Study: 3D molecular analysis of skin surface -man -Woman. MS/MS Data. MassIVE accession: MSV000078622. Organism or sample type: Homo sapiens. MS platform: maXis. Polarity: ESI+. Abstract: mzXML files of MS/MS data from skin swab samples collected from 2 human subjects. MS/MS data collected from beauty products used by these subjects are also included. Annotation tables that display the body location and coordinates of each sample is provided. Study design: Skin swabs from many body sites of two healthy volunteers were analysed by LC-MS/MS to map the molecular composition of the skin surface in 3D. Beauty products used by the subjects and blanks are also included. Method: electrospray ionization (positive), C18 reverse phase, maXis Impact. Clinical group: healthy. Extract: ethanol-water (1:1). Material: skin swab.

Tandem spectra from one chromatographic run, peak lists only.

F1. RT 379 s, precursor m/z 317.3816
122.970;68,
131.904;89,
146.968;61,
209.084;76,
218.124;63,
278.047;100,
298.166;84,
298.310;87,
301.201;66,
311.148;69,
312.307;81,
315.095;66,
315.221;76,
315.337;63

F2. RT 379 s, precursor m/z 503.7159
94.068;52,
109.111;56,
133.088;52,
160.131;100,
175.119;48,
180.090;51,
189.026;56,
241.799;51,
370.325;57,
383.174;51,
385.132;52,
409.175;53,
436.673;57,
487.353;53

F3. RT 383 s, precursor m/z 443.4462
117.852;8,
133.085;17,
195.115;9,
243.114;8,
257.248;11,
258.995;9,
311.316;10,
319.280;10,
363.307;100,
364.309;19,
365.138;9,
400.444;9,
423.248;9,
429.184;10

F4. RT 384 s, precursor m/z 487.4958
209.110;52,
222.975;72,
240.977;41,
260.169;59,
277.172;42,
358.750;45,
365.142;100,
365.182;45,
383.155;47,
383.273;58,
406.178;40,
443.191;50,
452.279;42,
485.954;41

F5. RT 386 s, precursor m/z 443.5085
125.127;16,
195.125;31,
218.187;21,
258.254;16,
293.186;24,
319.195;17,
331.053;19,
338.673;24,
363.152;17,
363.309;100,
364.309;19,
407.287;19,
433.724;16,
441.767;22

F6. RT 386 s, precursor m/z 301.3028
121.011;88,
135.114;95,
137.008;88,
146.111;83,
191.178;90,
203.092;78,
209.188;81,
219.084;78,
221.156;83,
225.092;90,
242.191;78,
245.077;100,
254.218;78,
285.166;78

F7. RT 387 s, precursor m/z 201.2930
103.070;59,
107.069;73,
117.089;73,
121.076;67,
153.123;69,
156.129;70,
156.943;75,
158.956;69,
160.992;59,
165.080;100,
181.161;59,
182.067;88,
189.052;64,
189.131;73

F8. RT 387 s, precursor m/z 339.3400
142.938;41,
144.935;49,
153.069;36,
156.985;39,
239.135;33,
241.297;41,
283.104;40,
286.798;49,
295.219;40,
300.035;46,
301.139;100,
324.320;32,
337.105;71,
337.243;53

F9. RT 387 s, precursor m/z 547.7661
142.120;34,
160.132;52,
177.104;22,
191.032;22,
233.157;23,
291.158;23,
303.121;24,
358.178;21,
398.360;100,
399.363;50,
478.225;27,
487.232;27,
493.528;23,
545.331;27

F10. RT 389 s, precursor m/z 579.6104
80.933;13,
155.097;14,
219.117;14,
221.135;13,
301.139;100,
302.145;17,
365.191;13,
544.515;17,
557.349;14,
569.402;16,
576.384;25,
577.110;13,
577.352;23,
577.394;14

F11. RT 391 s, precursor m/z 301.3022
92.057;60,
130.077;65,
131.999;73,
135.112;85,
157.002;83,
255.026;62,
265.254;68,
271.201;73,
281.041;70,
281.064;63,
283.179;100,
299.067;48,
299.246;52,
299.294;73

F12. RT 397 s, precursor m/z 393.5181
137.135;66,
152.104;53,
189.158;51,
268.160;49,
271.146;49,
276.205;76,
277.135;58,
298.222;52,
317.328;61,
337.228;100,
347.748;51,
348.238;69,
391.182;52,
391.234;51

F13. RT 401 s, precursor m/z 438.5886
133.098;76,
139.049;74,
165.086;83,
274.144;91,
277.035;67,
287.086;74,
332.664;92,
339.283;67,
357.841;67,
393.181;67,
402.272;74,
421.301;77,
436.253;67,
436.286;100

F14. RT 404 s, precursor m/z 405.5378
96.992;44,
99.040;44,
103.095;45,
107.058;53,
127.036;71,
145.047;100,
146.050;39,
221.194;43,
311.260;39,
345.943;49,
357.202;64,
388.172;39,
402.755;50,
403.365;41

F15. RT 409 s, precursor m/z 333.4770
151.098;100,
204.141;55,
216.186;72,
219.920;58,
224.133;83,
240.264;52,
241.280;48,
249.144;64,
249.911;49,
258.860;71,
301.280;48,
315.228;51,
331.142;68,
331.218;70

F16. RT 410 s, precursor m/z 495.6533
133.085;100,
169.210;33,
177.114;55,
177.135;35,
207.785;29,
213.236;30,
221.133;67,
224.878;30,
257.243;77,
301.276;52,
327.201;95,
328.208;42,
347.109;31,
370.765;29

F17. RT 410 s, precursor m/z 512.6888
90.029;10,
133.096;11,
230.043;11,
273.174;12,
309.193;16,
327.195;23,
411.275;10,
412.199;12,
439.201;10,
451.361;12,
495.384;100,
495.456;14,
496.389;23,
506.882;10

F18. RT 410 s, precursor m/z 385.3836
172.879;84,
173.112;71,
207.143;76,
213.040;96,
228.991;86,
234.931;84,
295.222;94,
309.164;94,
315.084;78,
317.128;98,
342.237;86,
343.212;90,
361.215;100,
369.238;90

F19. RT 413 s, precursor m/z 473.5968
142.060;100,
153.092;84,
233.174;92,
255.723;74,
264.998;75,
269.268;79,
302.168;87,
308.133;89,
327.841;95,
368.050;100,
375.964;79,
380.185;79,
392.201;75,
471.377;87

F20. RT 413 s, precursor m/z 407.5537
131.000;55,
133.078;56,
136.920;48,
156.964;71,
178.119;71,
213.221;46,
239.155;100,
258.934;62,
271.169;65,
349.178;59,
363.316;60,
368.211;46,
372.346;72,
401.420;48

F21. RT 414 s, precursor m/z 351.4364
131.002;33,
142.936;28,
173.130;29,
210.972;23,
251.240;26,
256.143;27,
268.062;27,
281.248;24,
303.678;31,
309.206;53,
333.227;23,
333.290;30,
349.179;100,
349.301;64

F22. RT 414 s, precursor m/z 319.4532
151.100;88,
152.102;100,
183.947;100,
263.191;83,
264.286;74,
290.031;88,
299.215;100,
317.125;74,
317.186;100,
317.210;83

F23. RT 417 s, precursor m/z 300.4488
142.079;50,
145.080;31,
148.125;40,
155.103;33,
157.159;43,
162.131;47,
235.242;46,
272.037;40,
282.279;41,
283.258;100,
284.261;50,
291.157;41,
298.233;40,
298.343;59

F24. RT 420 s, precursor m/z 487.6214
125.092;56,
132.123;60,
145.117;60,
161.090;71,
166.083;57,
187.152;52,
208.115;58,
357.188;52,
359.199;57,
381.323;69,
453.805;61,
457.325;52,
485.286;100,
485.320;62

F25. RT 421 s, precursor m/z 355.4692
226.784;50,
238.117;45,
245.079;46,
263.229;45,
265.793;47,
296.194;52,
315.194;42,
316.191;41,
332.176;47,
336.341;44,
352.163;43,
353.254;45,
353.318;100,
353.349;67

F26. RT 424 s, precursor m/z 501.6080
107.967;63,
188.941;65,
223.204;73,
254.140;63,
263.188;76,
273.167;63,
287.171;62,
320.688;72,
337.267;62,
379.141;60,
453.291;78,
470.294;65,
499.131;69,
499.381;100

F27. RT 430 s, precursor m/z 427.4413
87.073;51,
117.849;59,
127.837;44,
137.127;49,
142.938;53,
211.208;44,
213.118;44,
270.188;53,
282.275;54,
295.737;52,
311.294;100,
324.325;87,
385.071;60,
411.345;44

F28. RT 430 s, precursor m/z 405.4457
120.991;13,
125.053;15,
153.022;19,
284.271;13,
325.271;100,
326.271;57,
331.214;14,
332.231;14,
335.193;15,
376.664;23,
387.265;24,
393.070;15,
403.314;15,
403.357;14

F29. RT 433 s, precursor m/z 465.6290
133.083;82,
175.109;36,
177.087;38,
177.119;49,
188.130;41,
199.175;41,
223.196;38,
239.160;45,
269.861;50,
271.262;63,
303.187;43,
380.233;44,
463.289;100,
463.353;42

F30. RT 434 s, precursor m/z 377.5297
141.159;21,
151.091;19,
177.105;22,
183.207;23,
189.073;19,
193.200;19,
195.120;100,
227.195;22,
251.077;19,
295.267;27,
332.136;19,
336.724;22,
350.209;24,
357.199;24
